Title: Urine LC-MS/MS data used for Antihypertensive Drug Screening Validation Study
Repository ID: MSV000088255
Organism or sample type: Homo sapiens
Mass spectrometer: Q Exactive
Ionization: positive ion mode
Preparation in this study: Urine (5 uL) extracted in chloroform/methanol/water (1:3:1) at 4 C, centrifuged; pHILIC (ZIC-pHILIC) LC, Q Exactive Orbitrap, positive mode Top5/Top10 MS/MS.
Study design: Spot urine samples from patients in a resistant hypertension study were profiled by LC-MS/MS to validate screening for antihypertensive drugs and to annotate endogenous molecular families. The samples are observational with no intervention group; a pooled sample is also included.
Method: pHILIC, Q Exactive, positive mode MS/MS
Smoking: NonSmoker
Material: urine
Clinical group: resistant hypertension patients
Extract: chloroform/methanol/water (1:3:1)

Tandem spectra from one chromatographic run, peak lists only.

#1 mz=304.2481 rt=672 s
m/e, Relative intensity
111.1174, 100
69.0699, 70
199.1684, 12
55.0547, 12
53.0027, 6

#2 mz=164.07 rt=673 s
m/e, Relative intensity
119.0164, 100
147.0479, 54
100.0242, 34
118.0348, 25
61.0109, 18
73.0105, 17
123.0405, 6
87.0441, 6
141.0512, 5
91.0214, 5
60.0809, 4
105.0437, 4

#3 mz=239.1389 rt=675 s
m/e, Relative intensity
84.0809, 100
239.1374, 51
110.0597, 47
130.0867, 33
193.1349, 6
67.0544, 4

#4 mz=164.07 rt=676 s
m/e, Relative intensity
119.0164, 100
147.0479, 73
100.0242, 72
118.0348, 47
73.0105, 25
61.0108, 24
123.0405, 12
87.0441, 9

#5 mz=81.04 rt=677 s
m/e, Relative intensity
54.0343, 100
53.9978, 38

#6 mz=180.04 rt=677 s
m/e, Relative intensity
56.9652, 100
105.0335, 29
116.0024, 17
138.0662, 11
97.9910, 8

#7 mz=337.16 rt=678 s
m/e, Relative intensity
169.0348, 100
274.0900, 58
121.0280, 27
197.0450, 8
318.8366, 8
87.9078, 7
131.9342, 7

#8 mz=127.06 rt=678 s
m/e, Relative intensity
127.0612, 100
60.0557, 31
85.0397, 25
68.0134, 21
81.0446, 12

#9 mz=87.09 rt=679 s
m/e, Relative intensity
70.0651, 100
87.0919, 16
73.9381, 6

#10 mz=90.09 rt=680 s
m/e, Relative intensity
72.0810, 100
90.0912, 41
70.0654, 10

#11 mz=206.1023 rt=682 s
m/e, Relative intensity
129.0542, 100
111.0441, 31
69.0335, 24
189.0756, 18
171.0645, 17
83.0491, 12
55.0547, 11
135.0438, 5
79.0544, 4
107.0487, 4

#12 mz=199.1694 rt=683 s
m/e, Relative intensity
69.0701, 100
111.1164, 60
55.0544, 16
53.0023, 6

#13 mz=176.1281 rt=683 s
m/e, Relative intensity
176.1274, 100
60.0811, 21
116.1066, 17
117.0546, 16
57.0336, 9
55.0542, 7
99.0437, 3
71.0128, 2
89.0229, 2
75.0443, 2
58.0650, 2
71.0491, 2
121.9654, 1
156.2055, 1
69.0334, 1
68.9427, 1

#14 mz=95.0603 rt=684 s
m/e, Relative intensity
53.9977, 100
95.0601, 82
54.0343, 71
68.0496, 14

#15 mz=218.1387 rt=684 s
m/e, Relative intensity
200.1287, 100
84.0809, 45
218.1393, 19
128.1066, 16
70.0649, 12

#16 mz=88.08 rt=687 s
m/e, Relative intensity
70.0649, 100

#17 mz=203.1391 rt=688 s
m/e, Relative intensity
84.0811, 100
203.1382, 80
98.0962, 63
143.1188, 22
130.0870, 15
161.1279, 12
70.0651, 11
67.0545, 7
56.0498, 5
126.0916, 4

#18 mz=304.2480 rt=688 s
m/e, Relative intensity
111.1164, 100
69.0700, 72
199.1686, 12
55.0548, 11
172.0795, 9
171.0773, 6
53.0028, 6

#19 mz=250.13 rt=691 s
m/e, Relative intensity
232.1191, 100
81.0336, 35
98.0600, 26
87.0441, 25
160.9668, 12
70.0649, 11
196.0962, 6
69.0340, 5

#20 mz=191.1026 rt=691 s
m/e, Relative intensity
84.0444, 100
62.0602, 46
174.0766, 33
128.0712, 25
56.0497, 15
191.1017, 15
130.0502, 11
173.0923, 7
68.0496, 6
137.0593, 4

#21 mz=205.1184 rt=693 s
m/e, Relative intensity
82.0652, 100
141.1019, 77
187.1085, 76
128.0712, 44
55.0547, 32
170.0819, 25
142.0863, 24
56.0498, 21
74.0238, 16
100.0753, 15
99.0913, 13
123.0922, 10
84.0811, 8
145.0974, 7
80.0491, 5
60.0447, 5
205.1187, 4

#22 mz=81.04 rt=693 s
m/e, Relative intensity
54.0343, 100
53.9977, 31

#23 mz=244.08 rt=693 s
m/e, Relative intensity
244.0773, 100
203.0530, 48
128.9543, 46
129.1336, 9
164.1633, 7

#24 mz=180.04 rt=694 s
m/e, Relative intensity
56.9652, 100
116.0022, 13
105.0334, 12
97.9911, 8

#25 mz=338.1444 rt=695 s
m/e, Relative intensity
127.0749, 100
85.0651, 46
81.0697, 33
79.0538, 14
109.0644, 6
141.0178, 6
67.0544, 5

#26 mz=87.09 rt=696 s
m/e, Relative intensity
70.0650, 100
87.0918, 15
53.0389, 13

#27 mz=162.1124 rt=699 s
m/e, Relative intensity
162.1118, 100
85.0651, 72
116.1067, 67
67.0545, 34
57.0701, 13
98.0961, 10
71.0494, 8
57.0336, 4
95.0486, 3
65.0386, 3

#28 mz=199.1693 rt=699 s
m/e, Relative intensity
69.0700, 100
111.1164, 64
55.0548, 16
53.0023, 10

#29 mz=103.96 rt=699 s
m/e, Relative intensity
58.0655, 100
86.0603, 81
57.0337, 65
75.0443, 7

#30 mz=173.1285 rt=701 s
m/e, Relative intensity
173.1286, 100
84.0809, 66
70.0650, 57
127.0871, 47
112.1117, 27
56.0497, 17
74.0238, 17
156.1018, 16
114.0552, 11
58.0655, 10
82.0652, 6
86.0596, 4
72.0444, 4
81.0703, 4
128.1070, 4
83.0606, 4
96.0808, 3
79.0544, 3
68.0496, 3
110.0969, 3

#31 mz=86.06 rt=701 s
m/e, Relative intensity
86.0596, 100
57.0336, 69
69.0699, 20
69.0449, 17
74.0964, 16

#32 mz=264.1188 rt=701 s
m/e, Relative intensity
132.0765, 100
264.1196, 52
90.0547, 41

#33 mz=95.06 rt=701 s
m/e, Relative intensity
53.9977, 100
95.0600, 86
54.0343, 69
68.0496, 18

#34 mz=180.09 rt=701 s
m/e, Relative intensity
56.9652, 100
105.0334, 17
116.0023, 13
97.9911, 9
85.0285, 6

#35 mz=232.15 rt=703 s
m/e, Relative intensity
232.1468, 100
84.0811, 52
85.0844, 52
215.1221, 8
128.0905, 7
127.0859, 6
127.1062, 6
162.9037, 5
110.0794, 4
176.0499, 4
141.0687, 4
52.9774, 3

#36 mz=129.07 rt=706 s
m/e, Relative intensity
84.0809, 100
83.0606, 14
56.0498, 10

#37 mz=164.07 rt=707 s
m/e, Relative intensity
100.0242, 100
118.0349, 76
123.0406, 16
141.0512, 10
80.0491, 8
147.0481, 6
82.0652, 4
68.0496, 4

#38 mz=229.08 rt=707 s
m/e, Relative intensity
70.0649, 100
132.0652, 13

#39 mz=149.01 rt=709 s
m/e, Relative intensity
125.9977, 100
62.9294, 38
149.0126, 14
121.9655, 6
73.0650, 5
107.9868, 4

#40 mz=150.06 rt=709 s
m/e, Relative intensity
105.0009, 100
133.0321, 55
58.9952, 10
122.0601, 5
73.0283, 5
77.0058, 4

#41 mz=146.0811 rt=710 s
m/e, Relative intensity
82.0654, 100
100.0755, 54
55.0545, 53
146.0804, 50
128.0699, 21
62.9294, 7
80.0491, 5

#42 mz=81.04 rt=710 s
m/e, Relative intensity
54.0343, 100
53.9977, 20

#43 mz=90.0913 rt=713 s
m/e, Relative intensity
72.0811, 100
90.0912, 51
70.0650, 10

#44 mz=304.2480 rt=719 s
m/e, Relative intensity
111.1164, 100
69.0700, 69
199.1685, 15
55.0544, 11
53.0024, 5

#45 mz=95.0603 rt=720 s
m/e, Relative intensity
95.0600, 100
53.9977, 95
54.0343, 54
68.0496, 15
67.0294, 4

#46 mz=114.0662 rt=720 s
m/e, Relative intensity
114.0657, 100
86.0710, 11
86.0604, 3
68.0496, 2
72.0445, 2

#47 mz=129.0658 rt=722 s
m/e, Relative intensity
83.0606, 100
129.0651, 20
56.0499, 11

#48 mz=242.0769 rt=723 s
m/e, Relative intensity
110.0718, 100
83.0600, 38
156.0760, 20
152.0817, 18
129.0655, 14
93.0444, 14
95.0600, 5
224.0673, 4
198.0880, 4
136.0513, 4

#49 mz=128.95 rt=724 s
m/e, Relative intensity
83.0606, 100
56.0498, 12

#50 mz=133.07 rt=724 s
m/e, Relative intensity
91.0579, 100
90.0552, 52
88.0218, 22
73.0110, 17
109.9485, 12
64.9273, 10
88.0588, 8
123.9648, 6

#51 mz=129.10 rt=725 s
m/e, Relative intensity
83.0606, 100
56.0497, 11
